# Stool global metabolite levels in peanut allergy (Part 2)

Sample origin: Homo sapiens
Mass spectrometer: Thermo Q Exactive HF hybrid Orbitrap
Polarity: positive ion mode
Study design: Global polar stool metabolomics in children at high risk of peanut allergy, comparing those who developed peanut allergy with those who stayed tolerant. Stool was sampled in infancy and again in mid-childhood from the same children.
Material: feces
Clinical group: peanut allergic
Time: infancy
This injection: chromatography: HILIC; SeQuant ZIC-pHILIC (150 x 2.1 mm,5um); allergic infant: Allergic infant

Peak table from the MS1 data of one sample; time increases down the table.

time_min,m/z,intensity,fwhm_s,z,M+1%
2.90,377.1948,1.7e5,16,1,19
2.90,276.2170,1.7e5,12,-,-
2.92,279.2327,9.9e5,13,1,10
2.92,259.1911,9.5e5,11,1,9
2.92,297.2433,9.1e5,14,1,9
2.92,330.2646,8.0e5,10,1,8
2.92,300.2906,6.4e5,12,1,10
2.92,328.2488,4.2e5,16,1,14
2.92,311.2224,3.0e5,16,1,16
2.92,293.2117,2.5e5,18,-,-
2.92,545.3157,2.5e5,16,1,30
2.92,534.3461,1.6e5,19,-,-
2.95,354.1018,7.5e5,11,1,13
2.95,272.2016,4.4e5,15,1,15
2.95,497.3666,4.4e5,17,-,-
2.95,190.0504,2.5e5,12,-,-
2.95,281.2482,2.2e5,18,-,-
2.95,267.1225,1.8e5,27,-,-
2.95,351.1821,1.7e5,13,-,-
2.95,290.2701,1.6e5,15,-,-
2.95,299.2594,1.5e5,20,-,-
2.95,277.2176,1.5e5,21,-,-
2.95,255.2316,1.4e5,14,-,-
2.99,315.2537,9.1e5,14,1,19
2.99,347.2223,4.5e5,17,1,15
2.99,236.1134,2.3e5,12,-,-
2.99,351.1793,2.0e5,11,-,-
2.99,105.0705,1.7e5,15,-,-
2.99,534.3496,1.6e5,14,-,-
3.01,243.1833,7.9e5,15,2,16
3.01,288.1061,6.7e5,14,-,-
3.01,317.2683,2.9e5,18,1,36
3.01,388.1821,2.2e5,19,-,-
3.01,545.3114,2.1e5,16,-,-
3.01,356.2560,1.9e5,14,-,-
3.01,299.2578,1.7e5,16,-,-
3.01,572.3603,1.5e5,7,-,-
3.01,333.2819,1.4e5,14,-,-
3.05,317.2700,3.7e5,17,1,28
3.05,313.2382,3.0e5,17,-,-
3.05,482.3463,2.2e5,24,1,37
3.05,356.2533,1.9e5,12,-,-
3.05,210.1353,1.8e5,11,-,-
3.05,358.2685,1.6e5,16,-,-
3.05,246.0984,1.5e5,12,-,-
3.07,206.0672,5.6e5,10,-,-
3.07,330.2651,4.9e5,7,1,19
3.07,316.2128,4.9e5,13,-,-
3.07,116.0534,3.6e5,16,-,-
3.07,334.2962,3.5e5,10,1,26
3.07,326.1605,2.4e5,17,-,-
3.07,358.2716,2.3e5,16,-,-
3.07,309.1333,2.3e5,15,-,-
3.07,557.6782,2.3e5,19,3,59
3.07,194.1405,2.0e5,10,-,-
3.07,482.3518,2.0e5,16,1,40
3.07,218.0669,1.9e5,12,-,-
3.07,331.2184,1.9e5,20,-,-
3.07,293.1384,1.8e5,9,-,-
3.07,311.2228,1.8e5,15,-,-
3.10,527.6634,7.5e5,21,3,79
3.10,310.1653,4.3e5,12,-,-
3.10,586.3614,3.8e5,19,3,84
3.10,465.2889,3.6e5,19,2,37
3.10,256.1699,3.4e5,12,1,29
3.10,601.0373,2.9e5,27,3,77
3.10,326.2337,2.5e5,13,-,-
3.10,309.1344,2.3e5,10,-,-
3.10,259.2016,2.2e5,19,-,-
3.10,483.9724,2.1e5,25,-,-
3.10,326.2318,2.1e5,16,-,-
3.10,616.0456,1.8e5,19,3,59
3.10,528.6623,1.5e5,12,-,-
3.13,512.9855,8.4e5,17,3,62
3.13,468.3340,7.2e5,19,1,26
3.13,468.3314,7.2e5,15,1,26
3.13,804.4882,6.4e5,25,-,-
3.13,557.3463,5.8e5,19,-,-
3.13,243.1277,4.9e5,12,-,-
3.13,513.3185,4.5e5,25,-,-
3.13,346.0868,3.8e5,12,-,-
3.13,310.1656,3.6e5,17,-,-
3.13,337.2017,3.2e5,15,1,24
3.13,423.2770,2.8e5,19,2,57
3.13,378.2372,2.2e5,15,-,-
3.13,258.1500,2.0e5,19,-,-
3.13,630.3891,1.8e5,27,3,57
3.13,469.3341,1.8e5,19,-,-
3.13,892.5387,1.6e5,29,-,-
3.13,587.0287,1.5e5,23,3,56
3.16,498.3084,7.1e5,14,3,62
3.16,782.4743,7.0e5,27,2,80
3.16,527.6594,6.1e5,13,3,97
3.16,203.1217,6.0e5,10,-,-
3.16,571.6894,5.3e5,23,3,91
3.16,498.6430,4.9e5,25,-,-
3.16,826.4998,4.8e5,29,2,72
3.16,465.2849,4.3e5,15,2,31
3.16,401.2606,3.6e5,20,2,34
3.16,673.4166,3.6e5,12,-,-
3.16,586.3668,3.1e5,23,-,-
3.16,848.5148,3.0e5,23,2,84
3.16,468.9578,2.8e5,19,3,62
3.16,423.2731,2.7e5,19,2,59
3.16,295.1433,2.7e5,16,-,-
3.16,421.7612,2.4e5,19,-,-
3.16,378.2399,2.4e5,14,-,-
3.16,870.5254,2.3e5,31,2,86
3.16,258.1486,2.0e5,27,-,-
3.16,487.2976,1.8e5,23,2,60
3.16,342.2385,1.7e5,17,-,-
3.16,487.3030,1.6e5,9,2,67
3.16,784.4904,1.6e5,17,1,51
3.16,695.9309,1.6e5,16,-,-
3.16,509.3110,1.6e5,15,2,58
3.16,266.1391,1.5e5,14,-,-
3.18,542.3362,8.3e5,27,3,73
3.18,421.2584,7.6e5,19,2,31
3.18,399.2467,7.5e5,22,2,29
3.18,421.2308,6.8e5,16,-,-
3.18,527.9938,6.4e5,17,3,51
3.18,443.2725,6.3e5,16,2,37
3.18,557.0127,6.0e5,25,3,65
3.18,542.6689,5.8e5,19,3,49
3.18,483.6332,5.2e5,17,3,77
3.18,401.2637,4.4e5,18,2,28
3.18,780.4595,3.3e5,20,1,51
3.18,379.1146,2.6e5,20,-,-
3.18,629.3894,2.5e5,26,-,-
3.18,824.4845,2.4e5,19,1,39
3.18,202.1230,2.4e5,12,-,-
3.18,445.2865,2.2e5,15,2,42
3.18,607.3769,2.0e5,22,-,-
3.18,377.7336,1.7e5,18,-,-
3.18,508.3111,1.5e5,17,-,-
3.21,344.2556,9.5e5,18,1,15
3.21,512.9885,6.3e5,11,3,82
3.21,379.2494,6.1e5,18,2,28
3.21,589.3015,5.7e5,19,1,49
3.21,377.2347,4.7e5,16,2,38
3.21,804.9896,4.6e5,29,-,-
3.21,696.4414,3.8e5,8,-,-
3.21,295.1453,3.1e5,14,-,-
3.21,178.0360,3.1e5,12,-,-
3.21,601.0426,2.5e5,14,3,82
3.21,287.1964,2.2e5,16,-,-
3.21,399.7462,2.2e5,18,2,33
3.21,357.7361,1.9e5,9,-,-
3.21,615.7118,1.8e5,17,3,72
3.21,893.0408,1.6e5,25,-,-
3.21,220.0461,1.5e5,9,-,-
3.24,606.3699,9.3e5,24,2,61
3.24,344.2539,7.3e5,16,1,20
3.24,229.1438,5.9e5,12,-,-
3.24,377.2316,5.6e5,24,2,32
3.24,246.1704,5.2e5,12,-,-
3.24,589.3044,5.2e5,26,1,54
3.24,357.2358,5.0e5,16,2,26
3.24,695.4253,4.7e5,21,-,-
3.24,331.1307,4.2e5,24,-,-
3.24,277.1435,4.2e5,14,-,-
3.24,498.3129,4.1e5,15,-,-
3.24,696.4364,3.5e5,20,1,40
3.24,187.1446,2.9e5,9,-,-
3.24,513.6536,2.6e5,27,-,-
3.24,653.4133,2.6e5,16,-,-
3.24,379.7501,1.9e5,17,-,-
3.24,805.4907,1.8e5,23,-,-
3.24,630.7275,1.6e5,27,-,-
3.24,468.9625,1.6e5,7,-,-
3.24,211.0969,1.5e5,13,-,-
3.27,608.3849,8.7e5,13,1,28
3.27,650.8987,8.5e5,25,1,14
3.27,584.3567,7.1e5,20,2,56
3.27,692.4081,6.4e5,20,1,34
3.27,348.2748,5.9e5,13,-,-
3.27,736.4334,5.2e5,20,1,36
3.27,399.2477,4.9e5,13,2,46
3.27,562.3465,4.8e5,15,2,78
3.27,584.8558,4.3e5,22,2,40
3.27,289.2135,3.4e5,11,-,-
3.27,651.3973,3.0e5,23,-,-
3.27,355.2209,2.9e5,20,-,-
3.27,540.8355,2.8e5,16,-,-
3.27,408.3131,2.5e5,19,1,43
3.27,295.1533,2.3e5,13,-,-
3.27,120.0811,2.0e5,27,-,-
3.27,391.2866,1.9e5,9,-,-
3.27,561.3308,1.5e5,15,-,-
3.27,333.2634,1.5e5,18,-,-
3.27,368.1190,1.5e5,11,-,-
3.30,564.3579,9.7e5,15,1,27
3.30,604.3536,8.9e5,15,1,27
3.30,608.3878,7.4e5,16,1,33
3.30,648.3816,7.3e5,16,1,37
3.30,652.4130,6.3e5,18,1,29
3.30,562.3414,5.1e5,29,2,74
3.30,289.2122,4.0e5,15,-,-
3.30,518.3158,3.6e5,13,2,50
3.30,242.1392,3.3e5,13,-,-
